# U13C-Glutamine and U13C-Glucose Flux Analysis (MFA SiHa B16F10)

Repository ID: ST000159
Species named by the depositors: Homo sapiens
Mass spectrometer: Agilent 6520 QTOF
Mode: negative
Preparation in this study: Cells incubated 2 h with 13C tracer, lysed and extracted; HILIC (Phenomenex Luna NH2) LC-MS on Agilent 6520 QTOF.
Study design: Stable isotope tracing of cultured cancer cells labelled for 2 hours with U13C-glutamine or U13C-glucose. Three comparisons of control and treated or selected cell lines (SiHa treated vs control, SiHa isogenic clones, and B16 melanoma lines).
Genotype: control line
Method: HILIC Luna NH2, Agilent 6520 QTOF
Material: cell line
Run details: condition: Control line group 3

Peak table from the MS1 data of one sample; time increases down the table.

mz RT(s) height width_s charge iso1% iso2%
261.126 132 1.4e3 22 - - -
332.066 132 1.3e3 11 - - -
210.922 132 1.3e3 10 - - -
568.348 132 1.1e3 13 - - -
168.963 133 2.1e3 27 - - -
193.061 133 2.0e3 6 - - -
263.096 133 1.8e3 7 - - -
176.929 133 1.2e3 52 - - -
584.358 134 3.3e3 23 - - -
416.302 135 2.6e3 9 - - -
425.301 135 1.4e3 32 - - -
583.363 136 2.6e3 18 - - -
476.359 136 1.7e3 7 - - -
604.340 136 1.3e3 27 1 49 -
435.333 136 1.1e3 11 - - -
437.286 137 3.9e3 27 1 32 -
441.316 137 1.6e3 24 - - -
558.331 137 1.5e3 16 1 54 -
463.284 137 1.3e3 5 - - -
439.304 138 2.8e3 28 - - -
452.355 138 2.6e3 29 - - -
419.320 138 1.6e3 9 - - -
461.286 138 1.5e3 11 - - -
402.328 138 1.2e3 25 - - -
120.039 138 1.2e3 10 - - -
450.347 139 2.9e3 30 - - -
435.256 139 2.2e3 28 1 40 -
390.307 139 2.1e3 6 - - -
256.059 139 1.6e3 12 - - -
253.216 139 1.5e3 24 - - -
219.175 140 3.9e3 25 1 18 -
315.289 140 3.3e3 19 1 28 -
303.233 140 1.5e3 18 - - -
256.063 140 1.4e3 7 - - -
568.354 140 1.2e3 24 - - -
387.276 140 1.1e3 11 - - -
451.334 141 1.3e3 19 - - -
281.103 141 1.1e3 8 - - -
150.934 142 2.0e3 31 - - -
446.190 142 1.7e3 25 - - -
305.248 142 1.5e3 26 - - -
459.291 142 1.2e3 17 - - -
341.305 143 3.6e3 18 - - -
152.930 143 1.6e3 21 - - -
440.303 143 1.4e3 18 - - -
375.304 143 1.3e3 11 - - -
329.153 143 1.3e3 24 - - -
407.223 143 1.1e3 7 - - -
417.339 144 3.0e3 6 - - -
392.311 144 2.8e3 13 - - -
329.287 144 1.4e3 21 - - -
635.208 145 1.2e3 34 - - -
217.035 146 2.7e3 31 - - -
461.356 146 2.1e3 17 1 42 -
220.053 146 1.6e3 16 - - -
123.011 146 1.6e3 21 - - -
156.945 146 1.5e3 12 - - -
256.060 146 1.4e3 4 - - -
265.152 146 1.1e3 7 - - -
401.325 147 3.5e3 23 1 34 -
199.092 147 2.3e3 30 - - -
372.128 147 2.3e3 9 - - -
206.163 147 1.9e3 27 - - -
474.226 147 1.8e3 24 - - -
476.364 147 1.8e3 17 - - -
347.091 147 1.2e3 11 - - -
405.303 148 2.7e3 12 - - -
178.087 149 2.7e3 22 - - -
343.319 149 2.6e3 15 - - -
642.576 149 2.1e3 14 - - -
453.346 149 1.2e3 7 - - -
259.112 150 1.7e3 70 - - -
793.308 150 1.6e3 18 1 61 42
345.282 150 1.4e3 19 - - -
713.592 150 1.3e3 19 1 43 91
678.553 150 1.2e3 16 - - -
643.569 150 1.1e3 14 - - -
403.335 151 2.2e3 16 1 36 -
684.599 151 1.5e3 24 1 51 -
473.378 151 1.4e3 10 - - -
679.543 151 1.4e3 18 - - -
703.573 151 1.1e3 14 - - -
641.571 152 3.5e3 12 - - -
701.589 152 2.5e3 15 1 60 -
297.049 152 2.2e3 9 - - -
121.041 152 1.6e3 26 - - -
388.815 152 1.1e3 51 - - -
386.817 152 1.1e3 25 - - -
465.165 153 3.3e3 14 - - -
551.344 153 3.1e3 14 - - -
149.008 153 2.2e3 12 - - -
253.090 153 1.9e3 19 - - -
479.176 153 1.9e3 21 - - -
91.023 153 1.7e3 9 - - -
224.030 153 1.7e3 12 - - -
617.481 153 1.6e3 12 1 55 -
466.175 153 1.4e3 14 - - -
682.585 153 1.3e3 22 - - -
212.078 154 2.4e3 15 - - -
677.547 154 2.1e3 18 - - -
272.102 154 1.7e3 13 - - -
611.361 154 1.3e3 10 - - -
940.000 154 1.2e3 23 - - -
286.097 154 1.2e3 9 - - -
352.856 154 1.1e3 23 - - -
235.180 155 3.9e3 11 - - -
93.035 155 3.9e3 12 - - -
331.267 155 3.9e3 34 - - -
290.061 155 1.1e3 5 - - -
967.999 156 1.8e3 22 - - -
278.176 157 1.9e3 8 - - -
627.349 157 1.4e3 14 - - -
629.365 157 1.3e3 15 - - -
171.137 157 1.2e3 31 - - -
120.039 158 2.0e3 74 - - -
417.074 158 1.6e3 26 - - -
407.218 158 1.2e3 9 - - -
479.293 158 1.1e3 12 - - -
367.242 158 1.1e3 7 - - -
595.372 159 3.7e3 18 - - -
604.353 159 3.0e3 16 1 45 -
530.303 159 2.9e3 20 - - -
436.253 159 1.4e3 20 - - -
278.173 159 1.4e3 14 - - -
591.322 159 1.4e3 14 - - -
609.393 159 1.2e3 13 - - -
564.356 159 1.2e3 17 - - -
539.338 159 1.1e3 18 - - -
630.353 159 1.1e3 7 1 59 -
628.362 160 3.2e3 15 - - -
626.348 160 2.8e3 14 - - -
618.343 160 2.6e3 15 - - -
538.347 160 2.4e3 15 - - -
594.377 160 2.1e3 19 - - -
361.121 160 1.8e3 16 - - -
560.340 160 1.6e3 18 - - -
559.342 160 1.6e3 7 - - -
457.236 160 1.5e3 15 - - -
606.368 160 1.5e3 15 - - -
478.292 160 1.4e3 13 - - -
532.297 160 1.3e3 18 - - -
461.271 160 1.2e3 12 - - -
297.081 160 1.2e3 11 - - -
256.237 160 1.1e3 19 - - -
696.329 160 1.1e3 11 - - -
567.353 161 3.7e3 20 - - -
578.345 161 3.2e3 16 1 37 -
494.324 161 2.2e3 15 - - -
610.402 161 2.1e3 16 - - -
636.353 161 1.5e3 19 - - -
459.249 161 1.4e3 21 - - -
579.347 161 1.3e3 14 - - -
464.291 161 1.1e3 19 - - -
590.315 162 3.4e3 17 - - -
392.291 162 2.6e3 26 - - -
610.407 162 2.0e3 12 - - -
357.106 162 1.8e3 14 - - -
431.217 162 1.7e3 18 - - -
528.301 162 1.7e3 16 - - -
616.329 162 1.5e3 15 - - -
531.301 162 1.3e3 18 - - -
285.043 162 1.3e3 5 - - -
668.294 162 1.2e3 14 1 42 -
404.152 162 1.2e3 9 - - -
662.380 162 1.1e3 12 - - -
608.392 163 3.1e3 16 - - -
596.388 163 3.0e3 12 - - -
332.058 163 2.2e3 12 1 22 -
489.154 163 2.0e3 14 - - -
135.048 163 1.4e3 15 - - -
522.355 163 1.3e3 15 - - -
592.349 163 1.2e3 14 - - -
619.348 163 1.1e3 12 - - -
484.131 164 3.5e3 11 1 24 24
598.382 164 2.9e3 16 - - -
164.035 164 1.3e3 17 - - -
994.935 164 1.3e3 16 - - -
410.239 165 1.8e3 17 - - -
483.130 165 1.5e3 14 - - -
361.010 165 1.3e3 4 - - -
463.284 166 1.6e3 16 - - -
361.006 168 1.8e3 36 - - -
586.376 168 1.2e3 5 - - -
451.149 168 1.1e3 12 - - -
112.051 170 2.1e3 26 - - -
389.308 170 1.4e3 21 - - -
967.997 170 1.3e3 34 - - -
193.059 171 2.3e3 43 - - -
399.116 171 1.7e3 54 - - -
380.155 171 1.4e3 14 - - -
284.267 171 1.2e3 18 - - -
255.087 172 1.4e3 44 - - -
247.041 172 1.3e3 36 - - -
483.123 172 1.3e3 32 - - -
567.197 173 1.6e3 11 - - -
437.271 174 1.7e3 5 - - -
376.141 174 1.4e3 7 - - -
227.084 174 1.4e3 15 - - -
353.142 174 1.2e3 9 - - -
325.030 174 1.2e3 24 - - -
221.185 174 1.1e3 22 - - -
367.027 176 3.4e3 47 - - -
473.278 176 1.7e3 19 - - -
282.033 176 1.3e3 34 - - -
377.268 176 1.2e3 12 - - -
433.142 177 2.5e3 18 - - -
255.090 177 1.2e3 9 - - -
347.128 177 1.2e3 10 - - -
366.029 177 1.2e3 33 - - -
282.035 177 1.2e3 21 - - -
734.537 178 3.3e3 15 - - -
473.283 178 1.9e3 15 - - -
404.143 178 1.7e3 43 - - -
245.044 178 1.2e3 12 - - -
286.099 178 1.1e3 10 - - -
345.128 179 2.2e3 77 - - -
305.011 179 1.7e3 16 - - -
174.956 180 1.1e3 35 - - -
395.246 180 1.1e3 12 - - -
477.101 180 1.1e3 32 - - -
284.044 180 1.1e3 12 - - -
735.528 181 2.3e3 20 1 58 -
567.199 181 2.3e3 36 - - -
670.524 181 1.8e3 19 1 45 -
283.085 181 1.6e3 11 - - -
425.258 181 1.1e3 11 - - -
348.133 182 1.8e3 44 - - -
253.090 182 1.2e3 25 - - -
368.114 183 2.2e3 50 - - -
347.080 183 1.6e3 11 - - -
468.308 183 1.3e3 21 - - -
381.224 184 1.8e3 15 - - -
307.194 184 1.4e3 15 - - -
614.453 184 1.3e3 18 - - -
475.131 184 1.2e3 24 - - -
366.108 185 2.9e3 44 - - -
817.502 185 2.4e3 18 1 56 -
285.044 185 1.6e3 14 - - -
376.143 185 1.5e3 12 - - -
222.052 185 1.2e3 20 - - -
220.051 186 3.1e3 64 - - -
345.129 186 1.8e3 8 - - -
371.141 186 1.8e3 13 - - -
429.078 186 1.5e3 9 - - -
566.200 186 1.3e3 23 - - -
525.291 186 1.3e3 18 - - -
179.053 186 1.3e3 8 - - -
243.063 186 1.2e3 19 - - -
526.296 187 3.3e3 12 1 40 23
309.173 187 2.8e3 16 - - -
337.206 187 1.7e3 20 - - -
263.097 187 1.4e3 16 - - -
439.291 187 1.3e3 19 - - -
754.518 187 1.3e3 6 - - -
253.092 187 1.1e3 13 - - -
737.500 187 1.1e3 17 - - -
524.278 188 3.3e3 16 - - -
474.360 188 3.2e3 18 - - -
526.294 188 3.1e3 15 - - -
250.145 188 1.9e3 15 - - -
573.216 188 1.8e3 36 - - -
495.332 188 1.2e3 26 - - -
347.133 188 1.1e3 20 - - -
825.537 188 1.1e3 9 - - -
498.261 189 1.9e3 19 1 43 -
662.842 189 1.7e3 13 - - -
845.533 189 1.4e3 21 1 57 -
504.304 189 1.3e3 16 - - -
187.089 189 1.2e3 32 - - -
696.537 189 1.2e3 19 - - -
834.577 189 1.1e3 24 1 67 -
660.843 190 2.0e3 16 - - -
506.323 190 1.6e3 14 1 36 -
837.546 190 1.2e3 26 - - -
810.531 190 1.2e3 26 - - -
527.303 191 1.3e3 10 - - -
281.108 191 1.2e3 26 - - -
502.293 192 2.8e3 20 1 37 -
217.035 192 2.8e3 53 - - -
152.001 192 2.0e3 65 - - -
783.524 192 1.8e3 9 - - -
483.312 192 1.1e3 25 - - -
389.306 192 1.1e3 12 - - -
731.493 193 2.8e3 19 - - -
492.345 193 2.1e3 22 - - -
493.330 193 1.3e3 14 - - -
446.329 193 1.3e3 13 - - -
279.163 193 1.3e3 17 - - -
780.530 193 1.3e3 7 - - -
253.216 193 1.1e3 14 - - -
757.524 194 2.7e3 16 1 54 -
476.279 194 1.8e3 21 - - -
767.493 195 2.7e3 26 1 57 -
287.000 195 2.2e3 34 - - -
572.218 195 1.4e3 33 - - -
465.170 195 1.4e3 14 - - -
256.235 195 1.2e3 43 - - -
253.089 195 1.1e3 12 - - -
836.544 196 1.7e3 23 - - -
455.286 196 1.1e3 23 - - -
143.033 196 1.1e3 24 - - -
783.542 197 2.5e3 5 - - -
824.548 197 2.3e3 25 - - -
732.512 197 1.7e3 39 - - -
283.092 197 1.6e3 11 - - -
392.284 197 1.3e3 15 - - -
555.351 197 1.1e3 17 - - -
390.269 198 3.4e3 17 - - -
243.064 198 1.2e3 13 - - -
177.041 198 1.1e3 62 - - -
371.150 199 2.4e3 44 - - -
433.146 199 1.5e3 26 - - -
419.148 199 1.2e3 8 - - -
823.542 200 3.9e3 28 - - -
237.114 200 1.5e3 19 - - -
263.099 200 1.3e3 27 - - -
305.010 201 2.2e3 34 - - -
212.081 201 1.5e3 8 - - -
227.030 201 1.5e3 57 - - -
245.093 201 1.4e3 11 - - -
275.104 201 1.1e3 39 - - -
388.251 202 2.2e3 10 - - -
734.497 203 3.5e3 19 - - -
847.548 203 1.3e3 29 - - -
183.013 203 1.2e3 27 - - -
691.456 204 2.1e3 26 1 55 -
803.545 204 1.4e3 10 - - -
968.002 204 1.4e3 30 - - -
599.233 204 1.2e3 7 - - -
388.255 205 1.6e3 9 - - -
362.239 205 1.1e3 15 - - -
275.108 205 1.1e3 7 - - -
741.510 205 1.1e3 23 - - -
768.518 206 1.3e3 4 - - -
285.043 206 1.2e3 16 - - -
786.541 207 2.9e3 30 - - -
120.986 207 1.6e3 55 - - -
245.096 208 1.4e3 27 - - -
417.073 208 1.1e3 22 - - -
727.515 209 2.3e3 56 - - -
811.550 209 1.6e3 27 - - -
967.601 209 1.4e3 15 1 59 -
813.550 209 1.2e3 13 - - -
742.523 209 1.1e3 21 - - -
113.025 210 2.9e3 96 - - -
782.558 210 2.8e3 27 - - -
808.575 210 1.4e3 29 - - -
768.533 210 1.3e3 12 - - -
530.328 210 1.1e3 15 - - -
726.509 211 3.0e3 24 - - -
784.561 211 2.0e3 29 - - -
465.171 211 1.9e3 14 - - -
355.283 211 1.1e3 13 - - -
724.504 212 2.0e3 44 - - -
812.547 212 1.6e3 30 - - -
699.491 212 1.6e3 12 1 54 -
166.053 212 1.1e3 18 - - -
384.259 212 1.1e3 17 - - -
694.473 213 2.4e3 24 1 37 -
151.060 213 2.3e3 91 - - -
688.493 213 2.0e3 36 - - -
729.519 213 1.8e3 44 1 61 108
793.525 213 1.1e3 7 - - -
207.136 214 3.3e3 21 - - -
807.574 214 2.4e3 41 - - -
298.072 214 1.5e3 18 - - -
134.047 215 3.1e3 35 - - -
358.241 215 3.1e3 22 - - -
513.318 215 3.0e3 21 - - -
739.517 215 2.5e3 43 - - -
354.247 215 1.4e3 9 - - -
121.029 215 1.3e3 20 - - -
805.563 215 1.2e3 32 - - -
728.513 215 1.2e3 18 - - -
61.989 216 1.7e3 27 - - -
540.330 216 1.3e3 21 - - -
696.484 216 1.2e3 23 - - -
356.256 216 1.1e3 6 - - -
306.251 217 2.3e3 19 - - -
289.277 217 1.9e3 10 - - -
463.319 217 1.7e3 8 - - -
542.343 217 1.1e3 18 - - -
495.355 218 3.0e3 10 - - -
766.537 218 2.6e3 28 1 60 44
230.996 218 2.1e3 17 - - -
825.556 218 2.0e3 45 1 47 -
491.330 218 1.9e3 17 1 46 -
326.032 218 1.5e3 11 - - -
728.522 218 1.5e3 37 - - -
471.345 218 1.4e3 19 - - -
201.024 218 1.3e3 17 - - -
495.349 219 3.5e3 20 1 31 -
514.316 219 3.0e3 21 - - -
365.341 219 2.8e3 20 1 32 -
515.327 219 1.9e3 20 1 50 -
707.491 219 1.6e3 17 1 47 -
195.070 219 1.6e3 18 - - -
337.310 219 1.5e3 16 - - -
199.078 219 1.4e3 18 - - -
616.470 219 1.3e3 29 - - -
